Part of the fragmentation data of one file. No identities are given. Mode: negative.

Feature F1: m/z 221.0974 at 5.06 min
- Dominant, > 50 %: 221.0974

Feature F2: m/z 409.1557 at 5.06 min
- Dominant, > 50 %: 409.1561
- Intermediate, 15–50 %: 340.0854
- Minor, ≤ 15 %: 152.9960

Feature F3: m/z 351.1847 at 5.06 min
- Dominant, > 50 %: 351.1834
- Intermediate, 15–50 %: 96.9602

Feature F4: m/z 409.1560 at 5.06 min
- Dominant, > 50 %: 409.1564
- Minor, ≤ 15 %: 152.9961, 340.0857

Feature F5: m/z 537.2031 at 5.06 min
- Dominant, > 50 %: 221.0972, 537.2032

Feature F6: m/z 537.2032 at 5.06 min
- Dominant, > 50 %: 537.2031
- Minor, ≤ 15 %: 509.2084

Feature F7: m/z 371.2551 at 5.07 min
- Dominant, > 50 %: 371.2549

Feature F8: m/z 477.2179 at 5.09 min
- Dominant, > 50 %: 477.2189
- Minor, ≤ 15 %: 116.0505

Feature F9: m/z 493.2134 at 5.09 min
- Dominant, > 50 %: 435.1714, 493.2123
- Intermediate, 15–50 %: 433.1560

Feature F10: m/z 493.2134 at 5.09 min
- Dominant, > 50 %: 493.2130
- Intermediate, 15–50 %: 435.1714

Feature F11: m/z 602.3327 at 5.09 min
- Dominant, > 50 %: 341.2191, 566.3560
- Intermediate, 15–50 %: 441.3081

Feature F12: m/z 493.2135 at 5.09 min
- Dominant, > 50 %: 493.2125
- Intermediate, 15–50 %: 435.1715
- Minor, ≤ 15 %: 433.1559

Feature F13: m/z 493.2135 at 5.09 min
- Dominant, > 50 %: 493.2135
- Intermediate, 15–50 %: 435.1717

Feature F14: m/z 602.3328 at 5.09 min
- Dominant, > 50 %: 341.2196, 566.3566, 602.3334
- Intermediate, 15–50 %: 441.3083
- Minor, ≤ 15 %: 323.2091

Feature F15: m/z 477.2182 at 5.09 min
- Dominant, > 50 %: 477.2186

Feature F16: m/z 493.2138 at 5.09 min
- Dominant, > 50 %: 493.2129
- Intermediate, 15–50 %: 435.1718
- Minor, ≤ 15 %: 433.1563

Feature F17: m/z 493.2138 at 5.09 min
- Dominant, > 50 %: 435.1718, 493.2129

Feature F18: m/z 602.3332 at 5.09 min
- Dominant, > 50 %: 341.2198, 566.3566, 602.3338
- Intermediate, 15–50 %: 441.3090
- Minor, ≤ 15 %: 323.2092

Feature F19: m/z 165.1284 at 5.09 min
- Dominant, > 50 %: 165.1284

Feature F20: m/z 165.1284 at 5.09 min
- Dominant, > 50 %: 165.1286

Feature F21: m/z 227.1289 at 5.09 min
- Dominant, > 50 %: 227.1289
- Minor, ≤ 15 %: 165.1284

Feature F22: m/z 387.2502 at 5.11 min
- Dominant, > 50 %: 387.2499

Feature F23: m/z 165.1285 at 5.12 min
- Dominant, > 50 %: 165.1287
- Minor, ≤ 15 %: 136.9326

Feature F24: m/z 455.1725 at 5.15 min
- Dominant, > 50 %: 455.1708
- Minor, ≤ 15 %: 355.1557, 367.1920

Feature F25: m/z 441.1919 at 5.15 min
- Dominant, > 50 %: 441.1919

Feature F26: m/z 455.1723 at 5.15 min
- Dominant, > 50 %: 455.1700
- Intermediate, 15–50 %: 355.1557, 367.1922
- Minor, ≤ 15 %: 323.1559

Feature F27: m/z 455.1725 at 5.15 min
- Dominant, > 50 %: 455.1706
- Intermediate, 15–50 %: 355.1557, 367.1926

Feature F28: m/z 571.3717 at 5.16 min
- Dominant, > 50 %: 571.3719

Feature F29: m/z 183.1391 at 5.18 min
- Dominant, > 50 %: 183.1391

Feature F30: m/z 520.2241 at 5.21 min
- Dominant, > 50 %: 451.1540, 520.2231
- Intermediate, 15–50 %: 407.1274

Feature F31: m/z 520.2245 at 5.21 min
- Dominant, > 50 %: 520.2244

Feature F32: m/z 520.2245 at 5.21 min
- Dominant, > 50 %: 451.1546, 520.2247
- Intermediate, 15–50 %: 407.1279
- Minor, ≤ 15 %: 450.1472

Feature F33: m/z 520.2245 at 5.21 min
- Dominant, > 50 %: 451.1544, 520.2241
- Intermediate, 15–50 %: 407.1277

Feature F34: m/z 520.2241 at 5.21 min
- Dominant, > 50 %: 451.1539
- Intermediate, 15–50 %: 520.2193
- Minor, ≤ 15 %: 295.2276, 407.1276

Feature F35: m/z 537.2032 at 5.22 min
- Dominant, > 50 %: 505.1771, 537.2029

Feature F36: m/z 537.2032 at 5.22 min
- Dominant, > 50 %: 140.0505, 280.0977, 505.1772, 537.1993
- Intermediate, 15–50 %: 208.1129

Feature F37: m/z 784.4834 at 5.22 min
- Dominant, > 50 %: 784.4833

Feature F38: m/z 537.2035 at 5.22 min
- Dominant, > 50 %: 537.2031
- Intermediate, 15–50 %: 505.1772

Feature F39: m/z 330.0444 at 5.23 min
- Dominant, > 50 %: 330.0444

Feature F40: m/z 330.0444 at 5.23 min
- Dominant, > 50 %: 330.0447
- Minor, ≤ 15 %: 288.0340

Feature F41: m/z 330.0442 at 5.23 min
- Dominant, > 50 %: 330.0443
- Intermediate, 15–50 %: 288.0337

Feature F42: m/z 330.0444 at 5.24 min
- Dominant, > 50 %: 330.0446
- Minor, ≤ 15 %: 288.0339

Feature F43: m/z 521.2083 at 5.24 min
- Dominant, > 50 %: 521.2101
- Minor, ≤ 15 %: 503.1981

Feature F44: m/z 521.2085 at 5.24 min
- Dominant, > 50 %: 521.2100
- Minor, ≤ 15 %: 521.3077

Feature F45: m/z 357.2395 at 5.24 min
- Dominant, > 50 %: 357.2395

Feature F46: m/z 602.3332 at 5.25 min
- Dominant, > 50 %: 602.3334

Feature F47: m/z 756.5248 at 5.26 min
- Dominant, > 50 %: 756.5251

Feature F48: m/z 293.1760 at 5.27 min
- Dominant, > 50 %: 293.1760

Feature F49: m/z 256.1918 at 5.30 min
- Dominant, > 50 %: 130.0874, 256.1919

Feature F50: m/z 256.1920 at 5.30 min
- Dominant, > 50 %: 256.1920

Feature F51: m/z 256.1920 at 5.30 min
- Dominant, > 50 %: 130.0875, 256.1921

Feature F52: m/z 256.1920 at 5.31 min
- Dominant, > 50 %: 130.0875, 256.1921

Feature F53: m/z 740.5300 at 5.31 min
- Dominant, > 50 %: 740.5302

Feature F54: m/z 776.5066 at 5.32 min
- Dominant, > 50 %: 776.5064

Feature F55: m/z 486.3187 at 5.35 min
- Dominant, > 50 %: 486.3188
- Minor, ≤ 15 %: 381.2285

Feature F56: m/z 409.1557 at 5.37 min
- Dominant, > 50 %: 409.1557

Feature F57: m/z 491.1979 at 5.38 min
- Dominant, > 50 %: 491.1979
- Intermediate, 15–50 %: 433.1562

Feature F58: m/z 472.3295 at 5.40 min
- Dominant, > 50 %: 470.3237
- Minor, ≤ 15 %: 472.3294

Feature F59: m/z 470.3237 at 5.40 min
- Dominant, > 50 %: 470.3237
- Minor, ≤ 15 %: 300.0337

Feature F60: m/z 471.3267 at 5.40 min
- Dominant, > 50 %: 470.3237
- Intermediate, 15–50 %: 471.3266
